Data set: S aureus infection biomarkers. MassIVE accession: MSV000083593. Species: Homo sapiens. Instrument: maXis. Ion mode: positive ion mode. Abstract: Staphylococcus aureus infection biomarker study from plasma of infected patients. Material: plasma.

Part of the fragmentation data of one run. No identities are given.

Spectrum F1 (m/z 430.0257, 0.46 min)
373.0667 5
372.0673 44
221.0026 24
210.0495 6
197.0356 9
196.0340 100
160.9805 3
152.0646 2
135.0013 3

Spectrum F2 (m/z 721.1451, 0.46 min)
721.1505 5
374.0711 3
373.0695 16
372.0662 100
221.0032 9
210.0502 3
196.0349 12

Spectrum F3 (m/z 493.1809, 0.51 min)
372.0686 8
315.0392 9
294.9910 4
228.0100 5
210.0442 12
196.0330 10
167.0934 5
166.0864 41
166.0587 6
164.9205 7
152.0694 21
138.9052 6
134.9376 5
121.0853 16
120.0791 100
110.0683 5
103.0556 6
80.9336 4

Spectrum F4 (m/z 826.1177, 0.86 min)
623.0316 14
622.0296 100
540.0027 2
205.0963 11
189.0704 5
188.0694 46
146.0602 4
144.0782 2

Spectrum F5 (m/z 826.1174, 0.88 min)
644.0059 2
623.0351 11
622.0306 100
540.0066 3
205.0959 10
189.0719 3
188.0709 41
146.0598 5

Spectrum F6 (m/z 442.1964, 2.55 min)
442.1976 8
352.8649 4
331.2077 4
267.1652 30
266.1646 100
250.1462 5
235.1203 7
223.1274 6
209.1049 21
196.0780 5
195.0898 67
131.0309 5

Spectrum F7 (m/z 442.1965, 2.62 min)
290.1644 2
278.1654 2
268.1667 3
267.1677 18
266.1647 100
264.1519 3
250.1320 5
235.1220 5
223.1229 6
221.1060 4
209.1056 12
196.0950 9
195.0920 41

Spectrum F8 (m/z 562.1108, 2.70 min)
386.0764 5
369.0619 3
368.0710 7
311.0854 19
254.0349 6
253.0336 10
252.0305 100
235.0240 9
234.0197 23
223.0800 3
222.0747 20
222.0387 2
220.0538 4
206.0731 6
205.0703 46
204.0632 8
190.0461 2
176.0818 2
165.0124 12
137.0771 4
136.0746 14
135.0554 56
122.0580 2

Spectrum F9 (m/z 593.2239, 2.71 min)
593.2234 18
419.2096 3
418.1952 28
417.1909 100
400.1646 2
374.1479 6
360.1331 5
267.1172 3
266.1278 5
239.1169 3

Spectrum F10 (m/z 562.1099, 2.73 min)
388.1494 3
386.0828 2
369.0703 2
368.0663 2
312.1003 5
312.0742 3
311.0869 18
254.0268 7
253.0319 13
252.0306 100
235.0277 9
234.0188 26
223.0786 3
222.0736 22
220.0574 6
206.0750 4
205.0714 45
204.0628 6
167.0231 2
165.0115 16
136.0745 15
135.0544 60
122.0596 3

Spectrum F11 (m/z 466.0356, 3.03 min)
283.1328 5
254.0318 7
253.0293 5
252.0296 77
236.0092 4
235.0294 12
234.0179 43
222.0743 4
220.0585 11
215.0111 4
206.0736 11
205.0723 100
204.0618 20
185.0672 8
167.0332 3
137.0788 5
136.0734 72
135.0530 10
122.0605 17
107.0698 5
107.0567 4

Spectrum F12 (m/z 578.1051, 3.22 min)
578.1045 22
404.0717 8
403.0736 21
402.0728 100
339.1144 4
338.1102 27
311.0829 5
268.0227 11
223.0753 5
222.0730 47
220.0550 2
205.0704 14
204.0636 10
181.0071 10
136.0770 4
135.0547 37
106.0634 3

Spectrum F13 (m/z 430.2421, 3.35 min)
430.2370 4
243.1373 2
242.1367 5
234.0964 2
218.1304 2
217.1264 12
217.0935 2
216.1218 100
162.0252 2
160.0692 4
159.0636 36
123.1170 9
116.0400 2
115.0377 11
110.0727 2
102.0895 9
99.0431 6

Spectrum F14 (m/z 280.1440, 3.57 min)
280.1438 4
253.1520 6
252.1495 8
250.1351 5
223.1259 12
221.1045 38
220.1021 5
210.1039 7
209.1040 27
208.0988 5
206.0848 5
205.0771 5
204.0898 4
197.0665 4
196.0916 21
195.0915 100
194.0811 8
192.0803 4
182.0943 10
180.0824 5
178.0637 5
147.0516 5
146.0907 5
144.0799 14
110.0567 9
108.9442 4

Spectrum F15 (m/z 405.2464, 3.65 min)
405.2463 100
403.2071 4
391.1671 3
301.1656 3
277.0989 5
235.0801 3
233.0731 6
231.0839 3
218.1000 4
207.0526 3
196.0833 3
177.0879 4
176.0793 4
133.0858 5

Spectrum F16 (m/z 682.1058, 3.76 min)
656.2524 9
655.2883 10
492.2258 21
474.2146 9
466.2262 8
465.2172 8
464.2189 28
446.2020 8
438.2294 8
423.1651 8
421.1852 15
415.2047 10
409.2088 8
372.1770 10
367.2320 9
352.1325 13
350.1468 20
322.1452 11
313.1512 8
310.1401 44
301.1268 14
284.1584 8
273.1297 9
270.1790 10
264.1402 21
263.1360 100
263.0647 10
254.1479 37
226.1519 10
213.0841 10
195.1106 8
156.0855 14
155.0832 71
129.1034 11
127.0860 15
110.0698 62

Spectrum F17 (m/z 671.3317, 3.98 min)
655.2838 14
492.2227 8
464.2155 15
450.7132 7
449.2198 8
421.1781 21
418.2049 11
409.2136 10
400.1948 10
382.1824 8
381.2173 17
379.6587 8
372.1595 8
367.2335 12
367.1682 9
352.1257 7
310.1411 34
301.1317 8
291.0345 9
264.1429 18
263.1383 100
263.0910 8
252.1349 16
225.1245 26
213.0808 16
209.1015 10
197.1287 21
185.0936 8
181.1345 9
156.0857 9
155.0814 36
143.1185 26
127.0871 22
111.0704 7
110.0724 26
86.0978 9

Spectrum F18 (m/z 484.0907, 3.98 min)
294.0327 8
293.0310 50
292.0374 19
291.0330 100
256.0631 3
198.9892 7
196.9912 11
162.0219 2
160.9729 28
159.9789 5
158.9761 58
145.0641 23
141.0178 9
131.0350 3
113.0250 2
107.0483 8

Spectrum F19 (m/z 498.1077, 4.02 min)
294.0339 6
293.0302 50
292.0366 17
291.0331 100
198.9893 5
196.9917 8
160.9729 20
159.9798 2
158.9759 38
145.0640 19
141.0179 9
113.0228 3
107.0489 5

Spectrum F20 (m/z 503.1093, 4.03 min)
296.0300 7
295.0277 34
294.0333 31
293.0305 100
292.0380 3
200.9857 3
198.9889 10
162.9697 14
161.9768 7
160.9732 50
146.0650 3
145.0638 20
141.0174 8
107.0475 4

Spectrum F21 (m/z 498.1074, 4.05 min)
294.0325 7
293.0302 54
292.0378 20
291.0330 100
256.0647 2
198.9899 6
196.9909 10
160.9724 29
159.9788 3
158.9762 49
146.0679 3
145.0642 22
141.0174 9
131.0468 2
131.0332 2
113.0229 4
107.0486 4

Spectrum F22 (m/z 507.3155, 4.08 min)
507.3155 100
505.2975 10
337.1969 4
271.1078 4

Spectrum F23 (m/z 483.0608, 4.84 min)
291.0157 3
290.0217 3
289.0168 5
264.0214 3
263.0204 19
262.0259 9
261.0228 35
260.9778 2
254.0448 2
250.0091 5
249.0048 43
248.0102 16
247.0073 100
228.0495 4
227.0552 3
226.0538 15
214.0373 12
213.0414 10
212.0379 72
191.0853 3
160.9749 2
158.9753 3
141.0172 5
115.0545 3

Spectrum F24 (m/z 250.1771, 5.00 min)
215.0343 22
214.0361 95
213.9884 4
213.0451 31
212.0368 100
167.0428 5

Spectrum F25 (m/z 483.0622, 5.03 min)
309.0194 2
307.0290 5
291.0158 5
290.0197 2
289.0164 16
264.0246 2
263.0194 32
262.0236 9
261.0226 54
254.0487 4
251.0045 2
250.0067 6
249.0047 50
248.0109 12
247.0073 100
246.0026 6
228.0538 4
227.0567 4
226.0540 25
225.0455 3
214.0342 13
213.0441 9
212.0385 68
191.0885 3
182.9774 3
172.9527 2
141.0195 5
115.0528 8
95.0148 3

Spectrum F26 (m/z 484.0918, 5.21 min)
278.0385 3
277.0355 17
276.0435 3
275.0381 35
240.0703 2
196.9886 2
161.9763 3
160.9730 50
159.9803 8
158.9759 100
141.0184 5
129.0694 19
128.0637 2

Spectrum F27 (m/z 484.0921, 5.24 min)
300.9450 3
291.0213 3
290.0530 3
278.0438 5
277.0364 27
275.0358 20
273.0226 4
261.0356 3
261.0003 3
252.0204 3
249.0081 3
247.0083 3
242.0589 3
241.0543 3
240.0631 3
238.0553 4
208.0485 3
196.9896 4
192.0482 4
161.9745 3
160.9741 50
159.9813 8
159.0265 3
158.9761 100
146.0461 4
141.0165 8
130.0739 6
129.0682 20
128.0600 4

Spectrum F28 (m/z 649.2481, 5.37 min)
443.1422 4
429.1628 4
428.1550 3
381.9964 3
381.2058 3
326.1259 8
301.1187 4
300.1382 19
299.1389 100
299.0949 8
286.1277 5
283.1451 3
282.1259 4
263.1197 3
255.1256 4
240.1295 3
239.1163 3
226.1071 3
205.0939 3
189.1006 4
185.0370 3

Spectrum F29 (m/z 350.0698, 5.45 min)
277.0345 7
275.0432 9
240.0603 2
215.1076 2
161.9853 2
160.9727 56
159.9826 7
158.9769 100
130.0763 3
129.0706 15
128.0611 7
116.9832 2

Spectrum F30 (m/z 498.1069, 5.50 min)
437.1943 5
422.2547 3
302.0427 4
278.0382 4
277.0343 18
276.0409 15
275.0388 40
240.0598 4
224.0754 9
206.0679 11
196.9945 5
160.9733 73
159.9777 8
158.9747 100
158.9488 5
141.0189 12
131.0344 4
129.0689 38
128.0628 4

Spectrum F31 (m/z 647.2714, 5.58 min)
647.2719 21
444.1875 4
443.1804 13
442.1784 3
441.1645 12
413.1698 4
347.1628 3
329.1442 4
327.1322 7
326.1277 4
325.1185 3
317.1107 2
303.1251 2
301.1175 14
300.1409 24
299.1396 100
287.1358 3
286.1315 6
285.1255 4
284.1180 5
283.1091 5
281.1226 3
271.1429 4
271.1065 6
257.1278 3
255.1122 15
241.1003 2
229.0957 3
227.1168 4
207.1145 4
205.0957 8
190.0858 10
188.0698 3
172.0761 2
162.0874 3
115.0392 3

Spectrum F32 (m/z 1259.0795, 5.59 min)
1259.0756 4
945.4672 4
702.3509 7
684.3323 5
585.2560 5
544.2730 9
529.2645 5
526.2592 7
440.2153 26
422.2157 8
417.2173 19
416.2146 100
399.1898 4
398.2036 21
376.1867 7
319.1636 6
315.1599 4
311.1701 4
297.1490 5
288.1552 7
283.1407 4
270.1429 17
262.1165 4
249.1280 5
248.1240 35
234.1225 6
231.0952 8
230.1128 7
173.0888 4
169.0975 10
147.0769 15
136.0731 12
130.0524 5
129.1010 7
120.0782 14
101.0718 6

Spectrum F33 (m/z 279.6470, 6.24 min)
257.1065 9
240.0998 22
239.0943 4
228.9793 12
216.9775 34
214.9615 3
213.9525 6
208.9703 3
203.0588 5
198.9672 12
192.9570 5
190.9626 36
189.0438 7
188.9232 3
185.0774 5
184.0728 100
181.0249 17
180.9603 6
172.9537 13
167.0045 4
166.0676 5
165.0075 6
162.9491 8
154.9398 3
149.0115 8
146.9971 5
136.9292 9
135.9198 3
130.9984 5
128.9848 3
124.9984 55
118.9205 6
112.9909 7
104.1066 26
98.9828 6
86.0935 7

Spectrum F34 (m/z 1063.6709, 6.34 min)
1063.6722 25
546.3460 5
545.3427 27
544.3396 95
542.3209 3
526.3292 4
522.3454 4
521.3430 26
520.3395 100
502.3289 5
185.0764 2
184.0729 42
104.1067 20

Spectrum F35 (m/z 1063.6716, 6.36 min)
1063.6711 11
546.3448 6
545.3433 25
544.3392 88
543.3257 4
542.3216 16
526.3297 5
522.3458 4
521.3422 26
520.3392 100
502.3292 5
484.2502 2
483.2466 9
185.0774 4
184.0730 56
104.1066 30

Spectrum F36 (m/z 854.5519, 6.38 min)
544.3251 5
543.3231 22
542.3209 100
485.2531 4
484.2504 22
483.2473 98
146.9804 5
104.1068 33

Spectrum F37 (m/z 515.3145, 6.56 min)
479.3285 5
478.3281 16
478.2627 6
467.2068 2
460.2511 5
459.2473 100
449.1989 3
437.1970 3
419.2539 2
415.2205 4
334.9607 3
331.2134 2
314.2744 2
313.2730 29
296.9427 2
240.0993 4
228.9792 2
216.9772 8
198.9690 3
184.0739 10
180.9562 2
163.0151 2
146.9811 16
104.1068 47
86.0973 3

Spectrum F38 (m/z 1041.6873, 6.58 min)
1041.6875 22
548.3621 5
547.3587 28
546.3553 98
528.3439 5
498.3450 4
497.3432 25
496.3394 100
478.3285 6
185.0759 2
184.0728 44
104.1067 20

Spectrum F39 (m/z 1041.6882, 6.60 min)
1041.6854 13
548.3621 6
547.3589 25
546.3553 94
545.3442 2
544.3391 5
528.3427 5
519.3279 3
518.3234 7
498.3467 4
497.3433 25
496.3393 100
478.3307 6
459.2488 3
258.1114 2
185.0753 3
184.0728 58
105.1099 2
104.1070 29

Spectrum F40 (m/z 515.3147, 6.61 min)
478.3352 9
478.2601 2
475.2157 3
460.2513 6
459.2481 100
415.2193 5
355.6553 2
314.2789 4
313.2726 27
258.0443 2
240.1010 3
216.9748 6
198.9623 2
190.9627 4
184.0723 10
163.0195 2
146.9816 19
104.1061 39
97.1026 2
86.0973 7
